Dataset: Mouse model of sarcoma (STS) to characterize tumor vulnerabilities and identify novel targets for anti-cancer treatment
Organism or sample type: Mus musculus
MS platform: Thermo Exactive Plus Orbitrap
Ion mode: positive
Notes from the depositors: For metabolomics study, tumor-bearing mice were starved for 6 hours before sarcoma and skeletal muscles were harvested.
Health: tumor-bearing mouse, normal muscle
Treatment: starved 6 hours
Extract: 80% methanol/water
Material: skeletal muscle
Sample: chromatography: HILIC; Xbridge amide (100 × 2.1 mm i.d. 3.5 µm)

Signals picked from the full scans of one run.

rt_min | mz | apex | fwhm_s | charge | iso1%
8.61 | 855.291 | 2.7e4 | 10 | - | -
8.61 | 853.936 | 2.4e4 | 4 | - | -
8.61 | 333.177 | 2.1e4 | 6 | - | -
8.61 | 853.649 | 2.0e4 | 13 | - | -
8.64 | 148.097 | 1.8e5 | 12 | - | -
8.64 | 400.145 | 1.5e5 | 7 | - | -
8.64 | 484.277 | 1.1e5 | 9 | 1 | 30
8.64 | 283.019 | 8.9e4 | 22 | - | -
8.64 | 129.102 | 6.2e4 | 11 | - | -
8.64 | 262.151 | 5.3e4 | 10 | - | -
8.64 | 846.947 | 2.2e4 | 16 | - | -
8.64 | 849.723 | 2.2e4 | 11 | - | -
8.64 | 795.408 | 2.1e4 | 13 | - | -
8.64 | 853.858 | 2.0e4 | 7 | - | -
8.64 | 290.146 | 2.0e4 | 6 | - | -
8.64 | 848.152 | 1.8e4 | 10 | - | -
8.66 | 234.145 | 4.6e4 | 7 | - | -
8.66 | 848.586 | 2.2e4 | 10 | - | -
8.66 | 850.009 | 1.9e4 | 7 | - | -
8.66 | 161.046 | 1.8e4 | 17 | - | -
8.66 | 205.086 | 1.8e4 | 20 | - | -
8.66 | 319.162 | 1.8e4 | 7 | - | -
8.69 | 684.256 | 2.4e5 | 7 | 1 | 27
8.69 | 85.029 | 1.3e5 | 7 | - | -
8.69 | 97.029 | 1.2e5 | 7 | - | -
8.69 | 689.212 | 8.8e4 | 6 | - | -
8.69 | 667.230 | 8.2e4 | 7 | 1 | 27
8.69 | 325.113 | 7.5e4 | 7 | - | -
8.69 | 145.050 | 5.8e4 | 6 | - | -
8.69 | 191.626 | 5.0e4 | 9 | - | -
8.69 | 487.167 | 3.8e4 | 7 | - | -
8.69 | 649.219 | 3.5e4 | 6 | - | -
8.69 | 99.044 | 1.9e4 | 23 | - | -
8.71 | 144.033 | 2.1e5 | 25 | - | -
8.71 | 160.108 | 1.1e5 | 9 | - | -
8.71 | 275.172 | 7.7e4 | 7 | - | -
8.71 | 143.039 | 6.1e4 | 25 | - | -
8.71 | 145.109 | 3.3e4 | 13 | - | -
8.71 | 200.023 | 2.4e4 | 23 | - | -
8.71 | 239.149 | 2.0e4 | 22 | - | -
8.71 | 849.938 | 2.0e4 | 10 | - | -
8.71 | 174.128 | 1.8e4 | 24 | - | -
8.73 | 101.071 | 1.3e5 | 30 | - | -
8.73 | 142.948 | 9.2e4 | 20 | - | -
8.73 | 140.068 | 5.4e4 | 24 | - | -
8.73 | 156.071 | 3.6e4 | 10 | - | -
8.73 | 74.071 | 2.8e4 | 24 | - | -
8.73 | 118.082 | 2.7e4 | 21 | - | -
8.73 | 147.064 | 2.5e4 | 21 | - | -
8.73 | 96.045 | 2.4e4 | 21 | - | -
8.73 | 354.285 | 2.2e4 | 25 | - | -
8.73 | 449.226 | 1.9e4 | 6 | - | -
8.76 | 101.008 | 1.1e5 | 27 | - | -
8.76 | 225.117 | 8.3e4 | 9 | 2 | 16
8.76 | 154.045 | 4.2e4 | 24 | - | -
8.76 | 276.167 | 2.3e4 | 6 | - | -
8.76 | 222.113 | 2.0e4 | 13 | - | -
8.76 | 138.968 | 1.8e4 | 21 | - | -
8.78 | 136.062 | 3.6e5 | 15 | - | -
8.78 | 114.092 | 3.4e5 | 29 | - | -
8.78 | 152.048 | 1.4e5 | 25 | - | -
8.78 | 178.059 | 1.3e5 | 21 | - | -
8.78 | 131.118 | 1.1e5 | 15 | - | -
8.78 | 132.073 | 9.7e4 | 7 | - | -
8.78 | 128.954 | 6.6e4 | 15 | - | -
8.78 | 123.040 | 6.6e4 | 26 | - | -
8.78 | 175.119 | 5.5e4 | 12 | - | -
8.78 | 179.991 | 5.2e4 | 23 | - | -
8.78 | 112.051 | 4.2e4 | 26 | - | -
8.78 | 155.975 | 4.1e4 | 23 | - | -
8.78 | 91.054 | 3.6e4 | 26 | - | -
8.78 | 156.071 | 3.4e4 | 9 | - | -
8.78 | 141.051 | 2.9e4 | 23 | - | -
8.78 | 262.907 | 2.8e4 | 13 | - | -
8.78 | 158.081 | 2.7e4 | 22 | - | -
8.78 | 146.093 | 2.6e4 | 16 | - | -
8.78 | 162.043 | 2.4e4 | 19 | - | -
8.78 | 161.030 | 2.3e4 | 24 | - | -
8.81 | 128.071 | 2.8e5 | 13 | 1 | 5
8.81 | 72.081 | 1.6e5 | 14 | - | -
8.81 | 246.156 | 8.1e4 | 6 | - | -
8.81 | 97.991 | 7.4e4 | 26 | - | -
8.81 | 104.992 | 6.3e4 | 24 | - | -
8.81 | 170.096 | 5.9e4 | 25 | - | -
8.81 | 76.076 | 5.8e4 | 13 | - | -
8.81 | 177.007 | 3.4e4 | 23 | - | -
8.81 | 151.097 | 2.9e4 | 24 | - | -
8.81 | 144.982 | 2.3e4 | 10 | - | -
8.83 | 116.986 | 3.4e5 | 23 | - | -
8.83 | 160.046 | 1.6e5 | 21 | - | -
8.83 | 106.086 | 1.1e5 | 9 | - | -
8.83 | 100.024 | 1.0e5 | 24 | - | -
8.83 | 119.019 | 8.5e4 | 21 | 1 | 17
8.83 | 232.125 | 8.4e4 | 9 | 2 | 18
8.83 | 134.997 | 5.8e4 | 20 | - | -
8.83 | 102.968 | 4.5e4 | 25 | - | -
8.83 | 180.904 | 3.3e4 | 10 | - | -
8.83 | 202.056 | 3.2e4 | 21 | - | -
8.83 | 89.107 | 2.9e4 | 12 | - | -
8.83 | 89.079 | 2.7e4 | 25 | - | -
8.83 | 118.035 | 2.5e4 | 17 | - | -
8.83 | 97.040 | 2.3e4 | 25 | - | -
8.83 | 118.090 | 2.3e4 | 24 | - | -
8.83 | 136.076 | 2.0e4 | 21 | - | -
8.86 | 194.033 | 1.5e5 | 9 | - | -
8.86 | 181.029 | 1.4e5 | 29 | - | -
8.86 | 144.928 | 1.1e5 | 6 | - | -
8.86 | 176.023 | 3.7e4 | 20 | - | -
8.86 | 223.034 | 3.6e4 | 6 | - | -
8.86 | 146.165 | 3.1e4 | 13 | - | -
8.86 | 221.020 | 2.9e4 | 27 | - | -
8.86 | 173.985 | 2.3e4 | 17 | - | -
8.88 | 170.033 | 2.5e5 | 8 | - | -
8.88 | 78.956 | 1.7e5 | 8 | - | -
8.88 | 222.030 | 1.2e5 | 7 | - | -
8.88 | 158.922 | 4.8e4 | 6 | - | -
8.90 | 162.900 | 2.9e5 | 6 | - | -
8.90 | 298.993 | 1.5e5 | 8 | - | -
8.90 | 279.086 | 1.5e5 | 6 | - | -
8.90 | 252.919 | 1.4e5 | 6 | - | -
8.90 | 306.775 | 1.3e5 | 5 | - | -
8.90 | 336.949 | 1.2e5 | 6 | - | -
8.90 | 196.878 | 1.1e5 | 5 | - | -
8.90 | 387.011 | 6.3e4 | 7 | - | -
8.90 | 234.834 | 5.0e4 | 5 | - | -
8.90 | 300.947 | 4.4e4 | 6 | - | -
8.92 | 250.808 | 4.1e5 | 6 | - | -
8.92 | 232.842 | 3.2e5 | 5 | - | -
8.92 | 316.786 | 2.4e5 | 5 | - | -
8.92 | 98.923 | 2.2e5 | 22 | - | -
8.92 | 276.832 | 1.9e5 | 5 | - | -
8.92 | 207.989 | 1.9e5 | 5 | - | -
8.92 | 317.042 | 1.8e5 | 5 | - | -
8.92 | 414.763 | 1.7e5 | 4 | - | -
8.92 | 314.845 | 1.4e5 | 5 | - | -
8.92 | 176.894 | 1.2e5 | 7 | - | -
8.92 | 252.806 | 1.1e5 | 5 | - | -
8.92 | 474.766 | 1.1e5 | 4 | - | -
8.92 | 94.927 | 7.5e4 | 6 | - | -
8.92 | 196.953 | 6.8e4 | 6 | - | -
8.92 | 201.934 | 6.7e4 | 8 | - | -
8.92 | 176.889 | 6.6e4 | 20 | - | -
8.92 | 112.896 | 6.4e4 | 6 | - | -
8.94 | 176.867 | 3.4e5 | 16 | - | -
8.94 | 356.856 | 3.4e5 | 19 | - | -
8.94 | 526.774 | 2.9e5 | 7 | - | -
8.94 | 454.833 | 2.3e5 | 17 | - | -
8.94 | 348.785 | 1.9e5 | 20 | - | -
8.94 | 670.736 | 1.8e5 | 16 | - | -
8.94 | 176.865 | 1.6e5 | 16 | - | -
8.94 | 317.924 | 1.6e5 | 16 | - | -
8.94 | 276.868 | 1.5e5 | 19 | - | -
8.94 | 470.863 | 1.0e5 | 6 | - | -
8.94 | 358.853 | 8.8e4 | 5 | - | -
8.94 | 176.863 | 8.3e4 | 4 | - | -
8.94 | 222.824 | 8.2e4 | 8 | - | -
8.94 | 140.918 | 5.4e4 | 21 | - | -
8.96 | 408.806 | 2.2e5 | 16 | - | -
8.96 | 854.660 | 7.1e4 | 13 | - | -
8.96 | 295.933 | 4.0e4 | 22 | - | -
8.98 | 291.888 | 4.0e5 | 17 | - | -
8.98 | 650.787 | 2.3e5 | 13 | - | -
8.98 | 652.745 | 1.9e5 | 10 | - | -
8.98 | 490.834 | 1.7e5 | 13 | - | -
8.98 | 687.729 | 1.5e5 | 15 | - | -
8.98 | 124.923 | 1.5e5 | 14 | - | -
8.98 | 234.898 | 1.3e5 | 14 | - | -
8.98 | 604.760 | 1.1e5 | 13 | - | -
8.98 | 506.783 | 1.1e5 | 13 | - | -
8.98 | 554.769 | 9.8e4 | 13 | - | -
8.98 | 531.831 | 9.6e4 | 14 | - | -
8.98 | 80.533 | 9.3e4 | 5 | - | -
8.98 | 702.737 | 8.4e4 | 12 | - | -
8.98 | 606.759 | 7.6e4 | 9 | - | -
8.98 | 880.742 | 7.3e4 | 9 | - | -
8.98 | 322.875 | 7.2e4 | 9 | - | -
8.98 | 814.228 | 6.9e4 | 8 | - | -
8.98 | 762.766 | 6.8e4 | 6 | - | -
8.98 | 248.933 | 6.5e4 | 19 | - | -
8.98 | 192.902 | 3.8e4 | 9 | - | -
8.98 | 94.927 | 3.7e4 | 8 | - | -
8.98 | 820.704 | 3.6e4 | 13 | - | -
8.98 | 838.671 | 3.3e4 | 8 | - | -
9.00 | 392.907 | 4.6e5 | 19 | 1 | 6
9.00 | 416.855 | 4.0e5 | 10 | - | -
9.00 | 716.748 | 3.7e5 | 10 | 2 | 44
9.00 | 376.929 | 3.5e5 | 19 | - | -
9.00 | 804.673 | 3.4e5 | 14 | 1 | 29
9.00 | 695.781 | 3.2e5 | 7 | 2 | 50
9.00 | 416.896 | 3.2e5 | 14 | - | -
9.00 | 474.803 | 3.1e5 | 14 | - | -
9.00 | 814.725 | 2.9e5 | 8 | - | -
9.00 | 83.222 | 2.8e5 | 12 | - | -
9.00 | 572.781 | 2.8e5 | 12 | - | -
9.00 | 815.725 | 2.5e5 | 8 | 1 | 43
9.00 | 647.792 | 2.3e5 | 7 | 1 | 62
9.00 | 748.763 | 2.2e5 | 10 | - | -
9.00 | 222.900 | 2.2e5 | 14 | - | -
9.00 | 646.793 | 1.9e5 | 8 | - | -
9.00 | 722.727 | 1.9e5 | 12 | - | -
